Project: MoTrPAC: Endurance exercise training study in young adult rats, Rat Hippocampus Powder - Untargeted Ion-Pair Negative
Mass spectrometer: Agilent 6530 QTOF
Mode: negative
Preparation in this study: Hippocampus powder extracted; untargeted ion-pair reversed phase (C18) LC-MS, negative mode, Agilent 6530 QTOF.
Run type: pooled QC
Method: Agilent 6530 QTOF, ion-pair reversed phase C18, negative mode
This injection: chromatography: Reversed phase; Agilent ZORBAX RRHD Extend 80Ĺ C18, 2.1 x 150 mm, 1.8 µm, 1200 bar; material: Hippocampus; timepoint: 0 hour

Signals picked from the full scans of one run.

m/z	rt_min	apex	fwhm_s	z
1080.050	8.00	1.2e4	5	1
1073.080	8.02	4.4e4	7	-
695.038	8.02	3.5e4	5	1
347.016	8.02	2.6e4	5	1
1095.060	8.02	2.4e4	5	1
1058.070	8.02	1.8e4	5	1
1117.041	8.02	1.1e4	5	-
727.063	8.02	8.6e3	4	-
710.048	8.03	1.2e5	5	1
362.026	8.03	3.7e4	5	1
1088.090	8.03	3.5e4	4	1
1111.064	8.03	9.6e3	4	1
748.036	8.03	6.4e3	5	1
1075.086	8.03	6.0e3	5	1
832.067	8.08	6.9e3	4	-
982.990	8.12	1.5e5	4	1
980.016	8.12	1.4e5	4	1
146.966	8.13	9.7e3	25	-
794.061	8.48	7.7e3	13	-
709.118	8.48	6.0e3	14	-
715.101	8.50	8.8e4	11	-
1073.153	8.50	5.6e3	9	1
409.051	8.52	1.9e4	10	1
1062.664	8.52	7.8e3	9	1
693.119	8.53	2.0e6	7	1
1040.183	8.53	8.3e5	7	1
445.981	8.53	1.9e4	9	-
708.137	8.53	1.1e4	9	-
1055.200	8.53	8.2e3	7	-
59.960	8.53	7.9e3	6	-
346.056	8.55	4.0e5	9	1
565.166	8.55	2.9e4	7	1
791.087	8.55	9.6e3	11	-
1059.157	8.55	5.7e3	9	2
1062.163	8.57	1.3e5	10	1
428.058	8.57	3.0e4	13	1
444.028	8.57	1.0e4	12	1
1070.148	8.57	6.7e3	9	2
1084.145	8.58	3.1e4	12	1
431.033	8.58	3.0e4	14	1
716.103	8.58	2.3e4	11	1
1078.132	8.58	1.9e4	11	1
504.045	8.60	8.1e3	12	-
526.027	8.60	6.9e3	8	1
1100.115	8.60	6.4e3	13	1
737.082	8.60	5.8e3	12	1
731.076	8.60	5.5e3	10	1
813.072	8.60	5.4e3	14	1
800.078	8.62	1.0e4	10	-
510.061	8.62	5.4e3	16	-
146.966	8.72	1.1e4	24	-
61.989	8.97	6.6e3	28	-
506.156	8.98	9.4e3	5	1
958.207	9.00	1.6e4	11	1
649.095	9.00	1.4e4	11	1
655.108	9.00	1.3e4	12	1
980.188	9.00	8.2e3	5	1
940.198	9.00	7.4e3	4	1
633.127	9.02	8.7e4	11	1
611.146	9.05	1.3e6	8	1
711.070	9.07	6.5e3	9	-
635.126	9.10	1.2e4	11	1
554.124	9.10	7.6e3	5	1
485.102	9.15	1.4e4	7	1
1097.254	9.15	5.4e3	5	1
146.966	9.18	9.0e3	14	-
844.160	9.20	6.2e3	7	1
822.180	9.21	1.1e4	7	1
536.069	9.21	9.9e3	7	1
632.100	9.23	7.4e3	5	-
421.065	9.25	6.2e3	5	-
654.082	9.25	5.9e3	5	-
846.158	9.28	9.1e3	5	1
613.140	9.30	1.4e5	6	1
698.117	9.30	1.0e4	6	1
837.087	9.30	8.1e3	4	1
635.122	9.30	7.2e3	5	1
815.105	9.30	5.8e3	5	1
61.989	9.30	5.5e3	9	-
626.051	9.31	1.1e4	5	1
689.047	9.31	6.1e3	5	1
605.339	9.31	6.0e3	6	-
604.070	9.33	1.1e5	6	1
1192.106	9.33	1.0e4	6	1
599.195	9.33	7.2e3	6	1
1179.194	9.33	5.8e3	5	1
587.030	9.35	2.3e4	8	1
1170.125	9.35	2.0e4	5	1
1153.084	9.35	1.2e4	6	1
1175.065	9.35	5.5e3	6	1
565.048	9.36	2.8e5	8	1
1131.102	9.36	3.3e4	5	1
1172.129	9.38	5.6e4	5	1
1194.110	9.38	1.9e4	6	1
784.060	9.38	9.6e3	7	1
706.000	9.38	6.8e3	5	1
801.100	9.38	6.1e3	5	1
606.075	9.40	6.0e5	6	1
762.077	9.40	1.6e4	7	1
803.104	9.41	3.8e4	7	1
628.056	9.41	2.2e4	9	1
994.115	9.41	5.4e3	8	1
819.071	9.43	6.8e3	7	1
825.086	9.45	1.6e4	8	1
546.106	9.48	6.4e3	8	1
371.071	9.51	1.1e5	9	1
568.101	9.51	4.8e4	6	1
562.084	9.51	2.8e4	10	1
584.068	9.51	1.6e4	7	1
765.130	9.51	1.4e4	6	1
781.096	9.51	1.3e4	6	1
387.042	9.51	5.8e3	9	1
174.041	9.53	3.7e4	11	1
590.082	9.53	1.7e4	6	1
787.111	9.53	1.7e4	5	1
393.053	9.53	1.2e4	7	1
785.104	9.53	1.0e4	6	1
809.092	9.53	8.2e3	5	1
1006.123	9.53	7.1e3	4	1
1000.107	9.53	6.1e3	5	1
1022.092	9.53	6.0e3	4	-
588.075	9.55	3.5e4	8	1
686.123	9.55	5.7e3	7	1
643.042	9.63	1.1e4	6	1
558.064	9.65	1.8e5	7	1
580.046	9.65	1.3e4	7	1
1117.135	9.65	1.2e4	6	1
1139.117	9.65	1.2e4	6	1
525.019	9.65	7.2e3	7	1
733.386	9.65	6.1e3	6	1
1161.098	9.65	5.7e3	6	1
665.068	9.66	1.7e4	7	1
1023.069	9.66	1.1e4	6	1
788.067	9.66	7.3e3	6	1
382.100	9.66	6.6e3	7	1
1001.088	9.68	1.7e4	6	1
442.017	9.70	2.5e4	8	1
885.040	9.70	7.5e3	6	1
402.995	9.71	7.5e3	7	1
694.128	9.73	7.0e3	14	1
742.068	9.80	5.6e4	7	1
840.035	9.80	2.8e4	6	1
605.108	9.80	7.5e3	5	1
507.140	9.80	7.3e3	7	1
620.021	9.80	6.7e3	7	1
938.002	9.80	6.4e3	5	1
862.016	9.80	5.7e3	6	1
959.984	9.80	5.4e3	4	1
762.085	9.83	2.2e4	5	1
784.066	9.83	1.8e4	4	1
882.034	9.83	7.6e3	4	1
686.099	9.85	1.4e4	5	1
194.928	9.85	9.0e3	8	-
1124.062	9.85	9.0e3	4	1
96.961	9.85	7.5e3	9	-
1082.064	9.85	6.2e3	5	1
664.118	9.86	3.9e5	6	1
1004.114	9.86	4.2e4	5	1
1026.094	9.86	1.3e4	4	1
798.934	9.86	5.9e3	4	-
1113.126	9.86	5.7e3	6	1
1091.146	9.88	2.7e4	7	1
523.990	9.88	9.9e3	6	1
678.985	9.90	7.8e4	5	1
338.989	9.90	6.4e4	7	1
700.967	9.90	1.9e4	7	1
1040.963	9.90	1.8e4	6	1
1018.981	9.90	5.4e3	6	1
766.019	9.91	2.5e5	6	1
1127.995	9.91	2.8e4	6	1
1106.014	9.91	2.6e4	5	1
1149.979	9.91	7.7e3	7	1
772.037	9.91	7.4e3	6	-
426.022	9.93	2.1e5	8	1
853.051	9.93	1.1e5	6	1
572.080	9.93	3.7e4	7	1
1193.046	9.93	3.3e4	7	1
788.000	9.93	3.1e4	8	1
511.000	9.93	1.2e4	12	1
708.995	9.93	6.0e3	5	-
796.029	9.95	1.4e4	6	1
448.004	9.95	8.9e3	10	1
809.981	9.95	6.2e3	9	1
875.033	9.96	1.8e4	8	1
660.974	9.96	8.8e3	6	-
748.007	9.98	1.6e4	6	1
780.034	9.98	7.0e3	5	-
640.030	9.98	6.8e3	7	1
191.020	10.01	8.2e3	6	-
61.989	10.11	7.8e3	25	-
868.440	10.11	6.1e3	5	1
1062.554	10.15	6.3e3	12	1
678.985	10.20	7.0e3	6	1
700.966	10.20	5.5e3	6	1
404.132	10.21	5.4e3	6	1
740.188	10.25	5.8e3	7	1
1106.581	10.26	8.4e3	11	1
422.087	10.28	1.2e4	5	1
146.966	10.30	9.1e3	20	-
1150.607	10.33	1.1e4	7	1
